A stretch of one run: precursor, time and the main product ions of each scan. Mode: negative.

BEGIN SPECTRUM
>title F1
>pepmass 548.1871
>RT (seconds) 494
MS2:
(78.961,0.75)
(96.972,0.50)
(122.985,1.00)
(145.098,0.25)
(168.039,0.50)
(202.953,0.25)
(280.030,0.50)
(306.053,0.25)
(306.921,0.25)
(438.156,0.25)
(470.125,0.25)
END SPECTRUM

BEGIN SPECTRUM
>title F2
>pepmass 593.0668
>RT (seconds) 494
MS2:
(128.037,0.25)
(153.058,0.25)
(166.974,0.25)
(203.045,0.25)
(254.007,0.25)
(254.077,0.75)
(262.083,0.25)
(272.086,0.75)
(280.023,0.25)
(288.006,0.50)
(288.061,0.25)
(304.062,0.75)
(306.067,0.50)
(338.055,1.00)
END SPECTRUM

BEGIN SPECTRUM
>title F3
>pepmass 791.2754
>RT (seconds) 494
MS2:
(59.013,0.08)
(96.967,0.08)
(168.045,0.40)
(179.044,0.08)
(242.078,1.00)
(306.030,0.08)
(306.055,0.32)
(365.130,0.16)
(425.072,0.16)
(445.083,0.16)
(445.104,0.16)
(628.161,0.57)
(629.147,0.16)
(731.266,0.16)
END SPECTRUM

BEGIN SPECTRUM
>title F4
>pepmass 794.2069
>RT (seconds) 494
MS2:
(242.071,0.24)
(242.089,0.16)
(306.048,0.08)
(445.080,0.08)
(611.137,1.00)
(612.142,0.08)
(628.150,0.08)
(628.168,0.08)
(629.147,0.08)
END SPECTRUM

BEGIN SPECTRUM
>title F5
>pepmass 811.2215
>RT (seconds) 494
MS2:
(202.955,0.13)
(248.010,0.13)
(386.020,0.13)
(445.080,0.26)
(611.127,0.13)
(611.144,0.26)
(611.155,0.06)
(628.150,1.00)
(628.171,0.47)
(722.144,0.06)
END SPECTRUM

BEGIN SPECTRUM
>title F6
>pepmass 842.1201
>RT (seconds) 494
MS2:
(78.956,0.04)
(96.971,0.09)
(176.935,0.13)
(194.943,1.00)
(280.035,0.13)
(292.922,0.04)
(378.006,0.35)
(445.083,0.09)
(475.984,0.09)
(561.075,0.18)
(628.150,0.18)
(646.150,0.26)
(646.182,0.13)
(744.142,0.24)
END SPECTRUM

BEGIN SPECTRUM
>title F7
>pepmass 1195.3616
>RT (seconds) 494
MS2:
(194.943,0.02)
(280.037,0.02)
(378.000,0.02)
(378.025,0.02)
(628.157,0.02)
(646.157,0.02)
(811.215,0.02)
(829.215,0.10)
(927.208,0.05)
(994.292,0.13)
(1012.281,0.23)
(1012.313,0.22)
(1012.339,0.22)
(1195.344,1.00)
END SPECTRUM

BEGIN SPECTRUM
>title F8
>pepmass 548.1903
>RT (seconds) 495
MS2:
(122.987,0.22)
(128.032,0.45)
(143.045,0.63)
(151.051,0.18)
(153.072,0.22)
(160.003,0.22)
(168.041,0.67)
(175.019,0.36)
(179.044,0.40)
(197.059,0.53)
(210.087,0.27)
(272.090,0.35)
(304.060,1.00)
(306.070,0.22)
END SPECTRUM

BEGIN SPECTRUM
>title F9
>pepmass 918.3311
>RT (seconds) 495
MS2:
(122.982,0.01)
(168.041,0.01)
(304.067,0.01)
(443.120,0.01)
(826.228,0.01)
(826.284,0.04)
(900.262,0.01)
(900.321,0.04)
(900.368,0.03)
(901.329,0.01)
(915.440,0.01)
(918.334,1.00)
END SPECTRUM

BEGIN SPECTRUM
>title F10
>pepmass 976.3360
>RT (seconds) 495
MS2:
(194.937,0.06)
(271.104,0.03)
(611.137,0.10)
(628.157,0.03)
(630.145,0.03)
(794.220,0.03)
(813.201,0.03)
(813.233,0.03)
(861.324,0.03)
(916.316,0.06)
(918.329,0.16)
(919.296,0.03)
(958.348,0.06)
(976.327,1.00)
END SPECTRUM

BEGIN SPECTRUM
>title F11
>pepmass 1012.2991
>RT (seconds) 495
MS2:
(96.971,0.06)
(280.037,0.22)
(628.140,0.16)
(646.171,0.27)
(811.219,0.26)
(829.219,1.00)
(830.247,0.06)
(843.250,0.06)
(918.338,0.06)
(976.314,0.06)
(976.332,0.16)
(976.362,0.06)
(976.393,0.06)
(1012.295,0.71)
END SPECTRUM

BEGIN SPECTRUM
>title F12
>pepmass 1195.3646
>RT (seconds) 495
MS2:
(280.033,0.13)
(280.044,0.13)
(628.133,0.08)
(646.150,0.08)
(811.211,0.13)
(811.243,0.08)
(829.199,0.13)
(829.231,0.17)
(976.345,0.08)
(994.256,0.13)
(994.278,0.13)
(994.318,0.17)
(1012.290,0.75)
(1195.349,1.00)
END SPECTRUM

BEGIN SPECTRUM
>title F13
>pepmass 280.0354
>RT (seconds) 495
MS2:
(78.962,0.71)
(96.972,1.00)
END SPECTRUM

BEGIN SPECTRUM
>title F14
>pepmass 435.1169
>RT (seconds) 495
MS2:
(78.961,0.47)
(96.970,1.00)
(127.053,0.04)
(128.032,0.02)
(143.043,0.04)
(145.062,0.02)
(160.003,0.02)
(210.093,0.02)
(254.074,0.04)
(306.072,0.02)
(339.130,0.06)
(383.112,0.02)
(399.090,0.02)
(401.125,0.02)
END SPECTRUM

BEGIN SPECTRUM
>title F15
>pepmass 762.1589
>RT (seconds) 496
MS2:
(272.081,0.07)
(365.098,0.07)
(383.110,0.07)
(383.134,0.07)
(401.114,0.07)
(401.130,0.07)
(433.105,0.14)
(435.125,0.28)
(611.144,0.14)
(633.150,0.14)
(740.138,0.21)
(740.195,1.00)
(741.193,0.14)
(762.166,0.52)
END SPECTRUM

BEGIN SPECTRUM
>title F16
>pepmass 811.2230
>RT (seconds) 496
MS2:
(202.943,0.18)
(304.052,0.09)
(386.008,0.18)
(433.091,0.09)
(435.117,0.09)
(445.059,0.09)
(445.089,0.36)
(525.066,0.18)
(611.148,0.09)
(628.041,0.09)
(628.164,1.00)
(629.165,0.09)
(740.180,0.44)
(762.166,0.18)
END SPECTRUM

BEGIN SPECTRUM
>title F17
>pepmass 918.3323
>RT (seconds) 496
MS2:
(262.022,0.33)
(271.106,0.33)
(386.000,0.33)
(443.135,0.33)
(445.083,0.33)
(628.132,0.33)
(628.161,0.33)
(628.182,0.33)
(644.197,0.33)
(762.162,0.33)
(826.264,1.00)
(900.313,0.67)
(900.342,0.67)
(915.423,0.67)
END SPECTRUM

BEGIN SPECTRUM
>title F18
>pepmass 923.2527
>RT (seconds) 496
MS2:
(611.127,0.12)
(722.137,0.12)
(740.180,1.00)
(740.203,0.82)
(740.237,0.24)
(741.209,0.24)
(918.265,0.12)
(918.329,0.47)
(918.367,0.24)
(919.296,0.12)
(919.343,0.12)
END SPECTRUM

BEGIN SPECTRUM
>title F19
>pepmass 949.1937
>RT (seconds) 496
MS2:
(565.062,0.30)
(582.880,0.08)
(583.046,0.23)
(583.060,0.15)
(740.172,0.15)
(748.057,0.08)
(748.103,0.23)
(748.126,0.15)
(748.153,0.08)
(765.937,0.08)
(766.061,0.08)
(766.096,0.23)
(766.124,1.00)
(918.329,0.15)
END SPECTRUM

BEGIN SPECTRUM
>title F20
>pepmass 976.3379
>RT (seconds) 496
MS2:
(426.020,0.03)
(611.117,0.01)
(611.137,0.03)
(630.155,0.01)
(766.116,0.01)
(793.072,0.01)
(794.200,0.03)
(812.216,0.01)
(813.189,0.01)
(813.229,0.03)
(861.319,0.04)
(958.283,0.04)
(958.326,0.06)
(976.340,1.00)
END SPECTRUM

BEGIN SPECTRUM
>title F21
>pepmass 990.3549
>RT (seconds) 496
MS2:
(306.052,0.04)
(611.155,0.04)
(958.300,0.04)
(972.292,0.04)
(972.331,0.07)
(976.266,0.04)
(976.340,0.22)
(977.311,0.04)
(990.352,1.00)
END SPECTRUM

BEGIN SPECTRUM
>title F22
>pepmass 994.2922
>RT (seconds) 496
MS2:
(194.941,0.11)
(280.037,0.11)
(628.129,0.34)
(628.143,0.34)
(628.171,0.45)
(752.132,0.11)
(810.091,0.11)
(811.139,0.11)
(811.215,0.66)
(812.180,0.11)
(888.484,0.11)
(976.296,0.11)
(990.365,0.45)
(994.296,1.00)
END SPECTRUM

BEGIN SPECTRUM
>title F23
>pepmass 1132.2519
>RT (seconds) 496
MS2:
(565.056,0.20)
(583.043,0.39)
(748.076,0.20)
(748.111,0.20)
(766.096,0.39)
(766.147,0.20)
(811.243,0.39)
(931.118,0.20)
(931.174,0.39)
(931.199,0.39)
(931.225,0.20)
(949.205,1.00)
(990.330,0.39)
(1132.266,0.97)
END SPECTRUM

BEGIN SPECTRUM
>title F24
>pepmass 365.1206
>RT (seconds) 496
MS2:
(78.960,1.00)
(78.965,0.25)
END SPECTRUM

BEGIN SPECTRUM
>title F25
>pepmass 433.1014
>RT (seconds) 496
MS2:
(78.957,1.00)
(128.029,1.00)
(312.038,1.00)
(346.043,1.00)
END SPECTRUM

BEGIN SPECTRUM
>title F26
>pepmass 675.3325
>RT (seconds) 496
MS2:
(308.960,0.25)
(308.977,0.25)
(559.328,0.25)
(560.312,0.25)
(675.325,1.00)
END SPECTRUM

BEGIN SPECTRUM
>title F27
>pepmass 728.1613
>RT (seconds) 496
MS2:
(78.960,0.33)
(381.986,1.00)
(381.997,0.33)
(426.008,0.33)
(485.083,0.33)
(560.296,0.33)
(565.042,1.00)
(565.079,0.67)
(668.132,0.33)
(675.306,0.33)
(675.325,0.33)
(713.283,0.33)
(719.266,0.33)
(728.160,0.67)
END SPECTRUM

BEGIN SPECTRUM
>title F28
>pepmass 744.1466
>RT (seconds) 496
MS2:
(78.958,0.02)
(96.971,0.14)
(176.935,0.32)
(194.947,1.00)
(279.152,0.02)
(280.040,0.37)
(281.038,0.02)
(360.001,0.05)
(378.014,0.24)
(381.983,0.05)
(463.099,0.05)
(561.071,0.02)
(581.005,0.02)
(646.171,0.07)
END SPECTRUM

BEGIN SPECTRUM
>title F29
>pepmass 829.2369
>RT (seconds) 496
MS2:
(78.962,0.03)
(96.968,0.26)
(168.039,0.02)
(176.926,0.02)
(194.947,0.09)
(202.955,0.02)
(280.033,1.00)
(378.000,0.02)
(378.030,0.02)
(445.071,0.03)
(445.089,0.02)
(463.096,0.23)
(628.164,0.09)
(646.171,0.29)
END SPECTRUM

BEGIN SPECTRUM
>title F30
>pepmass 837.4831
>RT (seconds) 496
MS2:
(96.967,0.10)
(280.037,1.00)
(463.096,0.10)
(628.161,0.05)
(646.139,0.10)
(646.157,0.05)
(646.185,0.10)
(837.478,0.36)
END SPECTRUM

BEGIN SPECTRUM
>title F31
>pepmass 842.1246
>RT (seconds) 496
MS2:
(96.974,0.13)
(176.939,0.26)
(194.949,1.00)
(280.030,0.26)
(292.920,0.13)
(378.000,0.32)
(378.036,0.13)
(561.064,0.26)
(561.081,0.13)
(646.146,0.13)
(646.185,0.19)
(659.069,0.13)
(744.138,0.32)
(837.490,0.13)
END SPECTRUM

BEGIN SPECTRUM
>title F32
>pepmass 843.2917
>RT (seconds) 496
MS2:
(96.970,0.09)
(176.933,0.17)
(194.947,0.43)
(280.023,0.09)
(281.035,0.09)
(360.001,0.09)
(378.014,0.26)
(379.009,0.17)
(664.186,0.26)
(744.157,0.17)
(745.139,0.26)
(745.158,0.17)
(745.185,0.17)
(843.282,1.00)
END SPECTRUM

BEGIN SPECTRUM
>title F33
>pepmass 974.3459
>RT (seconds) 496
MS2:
(242.082,0.09)
(306.045,0.11)
(351.104,0.06)
(425.063,0.06)
(425.081,0.11)
(445.104,0.06)
(608.164,0.06)
(628.164,0.47)
(672.203,0.09)
(731.254,0.11)
(811.215,1.00)
(855.256,0.09)
(914.327,0.28)
(914.365,0.11)
END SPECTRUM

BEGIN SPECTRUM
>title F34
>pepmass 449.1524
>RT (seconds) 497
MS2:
(78.956,0.33)
(96.971,1.00)
(132.025,0.33)
(198.914,0.33)
(449.150,0.33)
END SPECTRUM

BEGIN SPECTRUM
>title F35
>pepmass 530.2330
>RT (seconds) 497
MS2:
(115.004,1.00)
END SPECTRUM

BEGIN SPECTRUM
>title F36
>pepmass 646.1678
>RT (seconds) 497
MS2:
(78.957,0.05)
(96.968,0.96)
(190.937,0.02)
(202.953,0.03)
(280.032,1.00)
(281.037,0.03)
(282.320,0.02)
(374.011,0.02)
(445.082,0.02)
(463.068,0.02)
(463.092,0.03)
(463.107,0.02)
(611.095,0.02)
(629.115,0.02)
END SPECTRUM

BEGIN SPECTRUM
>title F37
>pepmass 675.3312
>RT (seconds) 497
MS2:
(96.969,0.48)
(190.947,0.12)
(262.019,0.12)
(280.039,1.00)
(492.154,0.12)
(542.269,0.12)
(559.308,0.12)
(560.292,0.24)
(560.318,0.24)
(657.319,0.24)
(675.324,0.90)
END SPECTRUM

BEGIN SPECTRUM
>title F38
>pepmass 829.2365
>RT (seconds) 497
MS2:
(78.958,0.04)
(78.963,0.01)
(96.969,0.18)
(122.984,0.01)
(202.953,0.03)
(280.035,1.00)
(445.082,0.04)
(463.098,0.11)
(560.292,0.03)
(628.153,0.14)
(646.160,0.24)
(647.178,0.03)
(675.309,0.03)
(829.226,0.03)
END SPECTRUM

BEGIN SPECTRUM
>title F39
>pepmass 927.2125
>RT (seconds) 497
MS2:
(78.959,0.08)
(96.969,0.11)
(176.939,0.14)
(194.944,1.00)
(280.039,0.69)
(378.011,0.50)
(378.027,0.11)
(543.078,0.14)
(561.064,0.16)
(628.139,0.11)
(646.177,0.45)
(726.136,0.14)
(744.126,0.74)
(829.222,0.58)
END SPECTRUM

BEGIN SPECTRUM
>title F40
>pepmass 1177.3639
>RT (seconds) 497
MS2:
(176.933,0.10)
(194.941,0.10)
(280.030,0.20)
(378.016,0.20)
(628.139,0.20)
(646.156,0.29)
(726.132,0.10)
(744.160,0.20)
(811.222,0.20)
(829.222,0.20)
(829.238,0.20)
(994.286,1.00)
(994.334,0.20)
(995.292,0.20)
END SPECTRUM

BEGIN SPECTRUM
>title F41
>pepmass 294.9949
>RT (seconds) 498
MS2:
(42.999,0.03)
(60.995,0.04)
(67.018,0.07)
(78.959,0.25)
(85.033,0.03)
(95.959,0.12)
(96.971,0.06)
(111.009,1.00)
(112.014,0.03)
(122.984,0.03)
(123.995,0.04)
(136.988,0.04)
(152.002,0.03)
(154.998,0.07)
END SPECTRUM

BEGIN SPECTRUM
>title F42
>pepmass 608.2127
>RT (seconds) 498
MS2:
(59.012,0.13)
(78.961,0.10)
(105.998,0.08)
(128.032,0.25)
(143.047,0.34)
(160.010,0.15)
(168.043,1.00)
(175.019,0.24)
(179.044,0.13)
(210.083,0.10)
(242.075,0.44)
(272.095,0.14)
(304.059,0.63)
(306.082,0.10)
END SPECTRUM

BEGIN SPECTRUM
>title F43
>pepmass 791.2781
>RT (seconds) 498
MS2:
(59.013,0.13)
(122.985,0.13)
(168.044,0.57)
(202.947,0.71)
(202.963,0.20)
(242.080,1.00)
(262.021,0.20)
(306.042,0.33)
(386.013,0.13)
(425.074,0.13)
(445.082,0.45)
(445.103,0.27)
(548.201,0.13)
(628.149,0.67)
END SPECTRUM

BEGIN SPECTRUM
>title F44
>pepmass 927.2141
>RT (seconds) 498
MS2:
(176.935,0.57)
(194.944,1.00)
(242.077,0.26)
(280.035,0.91)
(378.013,0.82)
(561.060,0.26)
(628.135,0.26)
(628.156,0.34)
(646.156,0.70)
(726.113,0.26)
(726.147,0.26)
(744.141,0.76)
(829.238,0.59)
(927.223,0.26)
END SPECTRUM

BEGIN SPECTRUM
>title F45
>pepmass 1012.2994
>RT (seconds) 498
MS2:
(96.972,0.10)
(194.942,0.14)
(280.035,0.54)
(463.092,0.10)
(628.125,0.14)
(628.156,0.40)
(646.163,0.63)
(744.129,0.07)
(744.156,0.07)
(811.238,0.38)
(829.238,0.88)
(830.246,0.07)
(927.531,0.07)
(1012.307,1.00)
END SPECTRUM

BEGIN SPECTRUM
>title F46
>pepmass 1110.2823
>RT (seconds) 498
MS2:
(176.941,0.12)
(194.941,0.12)
(378.008,0.12)
(646.174,0.24)
(726.121,0.18)
(726.147,0.12)
(744.133,0.43)
(829.226,0.38)
(909.170,0.12)
(909.200,0.30)
(909.221,0.12)
(927.198,0.69)
(1012.253,0.44)
(1012.293,1.00)
END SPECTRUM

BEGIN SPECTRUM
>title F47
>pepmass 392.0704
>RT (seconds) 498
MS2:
(78.962,1.00)
(96.967,0.50)
END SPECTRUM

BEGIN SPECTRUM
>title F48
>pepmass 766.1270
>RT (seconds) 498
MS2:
(96.974,0.50)
(176.939,0.75)
(194.943,0.50)
(216.924,0.75)
(280.044,0.50)
(381.971,0.75)
(381.988,0.50)
(399.991,0.75)
(467.970,0.25)
(565.045,1.00)
(583.032,0.50)
(583.062,0.75)
(583.076,1.00)
(583.093,0.50)
END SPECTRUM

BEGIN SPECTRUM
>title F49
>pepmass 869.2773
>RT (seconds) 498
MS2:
(96.964,0.02)
(280.042,0.04)
(381.991,0.05)
(685.992,0.02)
(707.197,0.02)
(707.234,0.02)
(740.145,0.02)
(866.501,0.02)
(869.287,1.00)
END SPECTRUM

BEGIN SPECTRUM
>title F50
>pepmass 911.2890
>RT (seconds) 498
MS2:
(179.063,0.32)
(280.030,0.21)
(323.090,0.43)
(341.099,0.43)
(341.107,0.43)
(467.147,0.32)
(485.144,0.54)
(668.157,0.32)
(748.083,0.32)
(748.110,0.32)
(827.253,1.00)
(851.212,0.32)
(869.225,0.32)
(869.250,0.43)
END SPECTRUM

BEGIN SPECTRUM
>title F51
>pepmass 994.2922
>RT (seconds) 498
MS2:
(628.142,0.18)
(628.167,0.18)
(811.102,0.06)
(811.210,1.00)
(812.227,0.06)
(869.229,0.06)
(903.772,0.06)
(911.239,0.06)
(911.294,0.12)
(992.368,0.06)
(992.696,0.12)
(994.286,0.41)
END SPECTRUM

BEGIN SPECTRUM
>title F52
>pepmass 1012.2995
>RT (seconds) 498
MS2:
(96.974,0.09)
(280.030,0.15)
(281.037,0.04)
(341.107,0.02)
(463.095,0.04)
(463.113,0.02)
(628.156,0.14)
(646.170,0.25)
(646.199,0.07)
(811.210,0.22)
(829.230,1.00)
(830.238,0.04)
(994.273,0.07)
(1012.302,0.59)
END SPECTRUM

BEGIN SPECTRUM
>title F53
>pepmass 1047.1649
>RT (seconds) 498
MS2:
(280.039,0.40)
(583.045,0.20)
(628.160,0.20)
(646.174,0.40)
(748.102,0.20)
(748.129,0.20)
(766.103,0.40)
(766.150,0.20)
(811.218,0.40)
(829.218,0.40)
(829.250,0.80)
(864.079,0.80)
(949.186,1.00)
(1012.253,0.40)
END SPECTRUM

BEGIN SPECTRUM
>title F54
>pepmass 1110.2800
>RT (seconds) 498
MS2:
(176.941,0.07)
(194.941,0.10)
(194.956,0.07)
(646.128,0.07)
(726.129,0.07)
(744.126,0.07)
(744.160,0.10)
(829.222,0.16)
(829.258,0.10)
(909.175,0.13)
(909.209,0.10)
(927.215,0.56)
(1012.275,0.42)
(1110.296,1.00)
END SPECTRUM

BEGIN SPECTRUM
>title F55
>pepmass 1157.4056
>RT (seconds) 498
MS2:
(425.086,0.17)
(811.194,0.09)
(811.234,0.09)
(829.206,0.09)
(829.230,0.09)
(927.223,0.17)
(994.237,0.17)
(994.264,0.34)
(994.321,0.26)
(1038.285,0.34)
(1038.339,0.17)
(1097.383,1.00)
(1097.444,0.25)
(1110.264,0.17)
END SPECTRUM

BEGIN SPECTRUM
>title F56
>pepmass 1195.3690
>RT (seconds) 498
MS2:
(280.030,0.03)
(628.139,0.03)
(646.149,0.03)
(811.190,0.03)
(811.226,0.03)
(811.250,0.05)
(829.206,0.03)
(829.230,0.08)
(994.246,0.06)
(994.295,0.12)
(995.292,0.03)
(1012.298,0.45)
(1177.338,0.05)
(1195.352,1.00)
END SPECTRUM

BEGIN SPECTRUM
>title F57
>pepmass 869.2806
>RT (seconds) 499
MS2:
(341.097,0.02)
(341.112,0.02)
(684.987,0.02)
(707.227,0.04)
(828.292,0.02)
(866.568,0.02)
(869.271,1.00)
END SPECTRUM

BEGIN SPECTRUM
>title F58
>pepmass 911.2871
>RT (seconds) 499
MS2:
(161.048,0.11)
(179.050,0.08)
(263.082,0.08)
(323.105,0.15)
(341.107,0.29)
(413.111,0.08)
(425.127,0.08)
(485.147,0.40)
(565.058,0.11)
(748.110,0.24)
(827.261,0.62)
(851.203,0.14)
(869.291,0.11)
(911.277,1.00)
END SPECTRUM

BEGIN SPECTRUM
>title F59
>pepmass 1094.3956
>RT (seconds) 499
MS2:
(323.097,0.12)
(341.118,0.23)
(485.153,0.23)
(827.241,0.23)
(827.273,0.23)
(869.271,0.46)
(869.304,0.35)
(911.252,0.35)
(911.294,0.35)
(929.253,0.23)
(929.291,0.23)
(929.317,0.46)
(975.198,0.23)
(1034.268,1.00)
END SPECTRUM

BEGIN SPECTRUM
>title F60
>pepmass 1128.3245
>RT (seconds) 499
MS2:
(827.289,0.01)
(869.262,0.01)
(911.277,0.01)
(929.253,0.01)
(929.291,0.02)
(1094.379,0.01)
(1110.306,0.01)
(1110.324,0.01)
(1124.731,0.01)
(1124.769,0.01)
(1128.325,1.00)
END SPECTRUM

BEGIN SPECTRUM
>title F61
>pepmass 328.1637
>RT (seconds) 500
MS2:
(78.958,0.44)
(96.975,0.22)
(118.946,0.03)
(128.032,0.07)
(145.101,1.00)
(168.044,0.03)
END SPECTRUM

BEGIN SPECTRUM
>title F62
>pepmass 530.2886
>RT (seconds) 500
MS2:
(145.101,1.00)
(384.171,0.20)
(384.191,0.20)
(512.268,0.20)
(512.291,0.20)
(530.285,0.80)
END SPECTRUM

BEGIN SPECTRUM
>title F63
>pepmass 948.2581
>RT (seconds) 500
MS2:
(341.102,0.25)
(485.141,0.50)
(565.041,0.25)
(583.062,0.75)
(748.113,0.50)
(764.995,0.25)
(766.091,0.50)
(766.134,0.75)
(827.248,0.25)
(869.270,0.75)
(911.277,0.75)
(911.307,0.25)
(929.278,0.50)
(948.264,1.00)
END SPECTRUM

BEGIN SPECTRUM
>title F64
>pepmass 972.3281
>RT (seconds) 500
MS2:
(607.082,0.50)
(793.261,0.75)
(828.267,0.25)
(869.254,0.25)
(869.279,0.25)
(912.253,0.25)
(912.283,0.75)
(972.321,1.00)
END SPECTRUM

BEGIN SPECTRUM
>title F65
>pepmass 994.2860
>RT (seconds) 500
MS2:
(543.998,0.11)
(628.131,0.23)
(628.170,0.23)
(629.160,0.11)
(793.237,0.11)
(811.238,1.00)
(972.299,0.11)
END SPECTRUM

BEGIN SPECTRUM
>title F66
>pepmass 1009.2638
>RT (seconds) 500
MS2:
(811.218,0.33)
(917.923,0.17)
(1009.251,1.00)
END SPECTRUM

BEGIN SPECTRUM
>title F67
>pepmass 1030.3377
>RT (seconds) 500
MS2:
(542.050,0.19)
(827.264,0.19)
(869.250,0.19)
(869.283,0.19)
(911.269,0.19)
(929.248,0.58)
(929.299,1.00)
(929.325,0.39)
(930.302,0.39)
END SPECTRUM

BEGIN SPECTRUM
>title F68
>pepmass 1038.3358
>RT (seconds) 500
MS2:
(96.974,0.05)
(855.086,0.05)
(855.275,0.05)
(937.275,0.15)
(937.301,0.10)
(937.335,0.05)
(938.248,0.05)
(992.439,0.05)
(1020.240,0.05)
(1035.068,0.05)
(1038.330,1.00)
END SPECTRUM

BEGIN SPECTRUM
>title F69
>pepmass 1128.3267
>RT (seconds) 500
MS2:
(96.968,0.01)
(194.942,0.01)
(869.250,0.02)
(911.277,0.01)
(929.287,0.03)
(929.321,0.01)
(1038.298,0.03)
(1038.335,0.02)
(1110.343,0.01)
(1124.745,0.01)
(1128.310,1.00)
END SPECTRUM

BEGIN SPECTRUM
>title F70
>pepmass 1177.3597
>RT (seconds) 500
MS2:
(194.942,0.11)
(811.222,0.11)
(828.578,0.11)
(994.259,0.22)
(994.294,0.22)
(1038.335,0.11)
(1057.265,0.11)
(1118.279,0.11)
(1128.272,0.74)
(1128.296,0.45)
(1128.324,0.34)
(1128.362,0.34)
(1129.264,0.11)
(1177.367,1.00)
END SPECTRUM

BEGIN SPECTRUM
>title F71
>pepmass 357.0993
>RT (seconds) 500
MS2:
(42.000,0.04)
(59.014,0.18)
(78.961,0.56)
(96.969,1.00)
(113.029,0.04)
(113.069,0.04)
(128.030,0.04)
(131.085,0.18)
(132.087,0.09)
(134.052,0.09)
(135.048,0.09)
(173.104,0.09)
(242.145,0.09)
(252.105,0.09)
END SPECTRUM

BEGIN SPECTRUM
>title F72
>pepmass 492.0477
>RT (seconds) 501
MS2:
(60.992,0.04)
(78.958,0.51)
(95.959,0.17)
(96.969,0.13)
(111.008,0.04)
(122.985,0.08)
(123.988,0.08)
(128.032,0.04)
(152.011,0.08)
(158.927,0.04)
(167.035,0.08)
(211.002,1.00)
(290.982,0.08)
(308.977,0.35)
END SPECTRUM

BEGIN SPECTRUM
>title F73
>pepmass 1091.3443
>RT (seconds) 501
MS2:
(96.967,0.15)
(194.942,0.15)
(211.000,0.44)
(308.967,0.15)
(909.187,0.29)
(929.282,0.44)
(930.254,0.29)
(930.280,0.44)
(930.306,0.44)
(1031.310,0.29)
(1031.364,0.29)
(1073.242,0.44)
(1091.330,1.00)
(1091.354,0.44)
END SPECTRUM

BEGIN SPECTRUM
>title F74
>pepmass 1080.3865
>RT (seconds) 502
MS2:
(280.040,0.04)
(982.219,0.02)
(983.201,0.02)
(988.319,0.04)
(988.844,0.02)
(1031.321,0.02)
(1062.385,0.04)
(1069.482,0.02)
(1076.967,0.02)
(1076.994,0.02)
(1080.373,1.00)
END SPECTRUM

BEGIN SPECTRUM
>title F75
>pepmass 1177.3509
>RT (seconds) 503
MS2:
(78.958,0.03)
(176.928,0.03)
(194.941,0.06)
(280.023,0.03)
(628.146,0.03)
(811.207,0.06)
(811.231,0.10)
(993.153,0.03)
(994.158,0.06)
(994.189,0.03)
(994.296,0.49)
(995.280,0.06)
(1080.373,0.06)
(1177.335,1.00)
END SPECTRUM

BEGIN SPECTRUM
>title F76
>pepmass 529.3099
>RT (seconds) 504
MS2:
(201.098,1.00)
(329.195,0.33)
(346.053,0.33)
(383.192,0.33)
(512.279,0.33)
END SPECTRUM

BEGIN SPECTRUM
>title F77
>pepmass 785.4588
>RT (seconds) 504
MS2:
(96.965,0.33)
(280.040,1.00)
(603.018,0.33)
(631.337,0.67)
(631.366,0.67)
(741.403,1.00)
END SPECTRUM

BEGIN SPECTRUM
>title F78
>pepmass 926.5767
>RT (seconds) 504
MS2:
(78.958,0.02)
(96.970,0.05)
(176.935,0.07)
(194.947,0.13)
(280.033,0.29)
(377.997,0.02)
(505.675,0.02)
(561.084,0.05)
(628.153,0.07)
(646.192,0.10)
(726.137,0.05)
(744.149,0.17)
(829.251,0.10)
(926.569,1.00)
END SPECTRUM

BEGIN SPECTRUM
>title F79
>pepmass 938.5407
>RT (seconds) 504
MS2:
(96.965,0.25)
(194.939,0.25)
(194.954,0.25)
(926.548,1.00)
(926.595,0.25)
END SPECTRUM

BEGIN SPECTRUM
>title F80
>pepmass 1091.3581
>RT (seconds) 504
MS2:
(179.057,0.03)
(503.154,0.03)
(629.185,0.03)
(647.182,0.03)
(647.214,0.03)
(926.565,0.03)
(989.295,0.13)
(1031.329,1.00)
(1032.340,0.13)
(1032.372,0.11)
(1073.336,0.53)
(1073.400,0.11)
(1074.312,0.05)
(1074.340,0.11)
END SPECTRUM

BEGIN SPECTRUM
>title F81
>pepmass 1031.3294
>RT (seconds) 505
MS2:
(96.971,0.01)
(848.026,0.01)
(848.095,0.01)
(849.041,0.01)
(971.183,0.03)
(972.190,0.01)
(994.681,0.01)
(1028.083,0.01)
(1028.132,0.01)
(1031.325,1.00)
END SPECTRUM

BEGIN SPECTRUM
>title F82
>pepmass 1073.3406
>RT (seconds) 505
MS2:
(161.050,0.02)
(323.100,0.02)
(341.107,0.03)
(426.017,0.02)
(467.129,0.02)
(485.144,0.08)
(503.154,0.07)
(575.174,0.02)
(629.185,0.03)
(647.221,0.05)
(891.170,0.02)
(989.312,0.20)
(990.312,0.03)
(1073.345,1.00)
END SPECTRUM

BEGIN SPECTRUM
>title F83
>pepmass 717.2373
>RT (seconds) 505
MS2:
(168.050,1.00)
(179.054,1.00)
(224.110,1.00)
(225.870,1.00)
(228.082,0.67)
(242.080,1.00)
(323.087,0.67)
(341.105,0.67)
(342.112,0.67)
(383.123,0.67)
(485.144,0.67)
(515.164,0.67)
(647.200,0.67)
(717.232,1.00)
END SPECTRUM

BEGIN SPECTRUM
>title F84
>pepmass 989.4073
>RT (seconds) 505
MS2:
(125.021,0.07)
(161.044,0.13)
(179.057,0.13)
(323.095,0.13)
(341.110,0.27)
(413.128,0.13)
(467.123,0.13)
(485.116,0.20)
(485.153,1.00)
(503.157,0.13)
(575.167,0.13)
(647.178,0.13)
(826.259,0.13)
(971.411,0.20)
END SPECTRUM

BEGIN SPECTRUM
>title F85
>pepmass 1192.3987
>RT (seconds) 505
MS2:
(485.169,0.03)
(539.175,0.03)
(989.299,0.07)
(989.339,0.07)
(1031.329,0.17)
(1073.294,0.07)
(1073.317,0.10)
(1073.336,0.07)
(1073.391,0.10)
(1091.346,1.00)
(1092.321,0.07)
(1092.349,0.10)
(1092.377,0.07)
(1192.386,0.07)
END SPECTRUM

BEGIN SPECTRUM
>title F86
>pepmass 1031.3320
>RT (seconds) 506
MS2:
(194.947,0.01)
(788.093,0.01)
(788.141,0.01)
(971.183,0.01)
(1028.051,0.01)
(1031.320,1.00)
END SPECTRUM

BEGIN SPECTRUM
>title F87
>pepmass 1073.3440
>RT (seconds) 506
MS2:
(179.054,0.02)
(341.100,0.04)
(467.132,0.03)
(485.141,0.08)
(503.151,0.03)
(575.174,0.03)
(629.182,0.03)
(647.196,0.05)
(989.317,0.27)
(990.303,0.03)
(990.343,0.03)
(1031.302,0.05)
(1031.370,0.03)
(1073.340,1.00)
END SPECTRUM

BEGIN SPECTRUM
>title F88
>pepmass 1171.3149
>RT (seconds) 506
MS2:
(78.961,0.26)
(194.943,0.50)
(280.028,0.26)
(970.014,0.26)
(987.148,0.26)
(988.018,0.26)
(989.167,0.26)
(1073.133,0.26)
(1073.308,1.00)
(1073.336,0.76)
(1073.368,0.50)
(1073.396,0.26)
(1111.262,0.26)
(1122.259,0.26)
END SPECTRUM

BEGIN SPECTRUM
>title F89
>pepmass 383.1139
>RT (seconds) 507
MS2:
(73.031,0.33)
(78.961,0.67)
(87.011,0.33)
(101.028,0.33)
(111.008,1.00)
(113.028,0.33)
(114.058,0.33)
(131.034,0.33)
(134.046,1.00)
(159.029,0.67)
(161.037,0.33)
(199.944,0.33)
(221.060,1.00)
(293.062,0.33)
END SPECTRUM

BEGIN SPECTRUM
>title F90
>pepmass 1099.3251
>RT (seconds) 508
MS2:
(1098.907,0.10)
(1099.149,0.10)
(1099.233,0.10)
(1099.298,0.48)
(1099.336,1.00)
(1099.601,0.19)
(1099.625,0.10)
(1099.708,0.10)
END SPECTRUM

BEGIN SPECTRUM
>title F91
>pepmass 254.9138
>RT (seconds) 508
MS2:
(59.013,0.02)
(62.962,0.02)
(78.959,0.70)
(96.958,0.02)
(131.082,0.05)
(138.929,0.26)
(156.934,0.85)
(158.921,0.02)
(194.933,0.02)
(218.894,1.00)
(236.909,0.28)
END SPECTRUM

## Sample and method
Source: Homo sapiens
Instrument: ABI Sciex 6600 TripleTOF
Run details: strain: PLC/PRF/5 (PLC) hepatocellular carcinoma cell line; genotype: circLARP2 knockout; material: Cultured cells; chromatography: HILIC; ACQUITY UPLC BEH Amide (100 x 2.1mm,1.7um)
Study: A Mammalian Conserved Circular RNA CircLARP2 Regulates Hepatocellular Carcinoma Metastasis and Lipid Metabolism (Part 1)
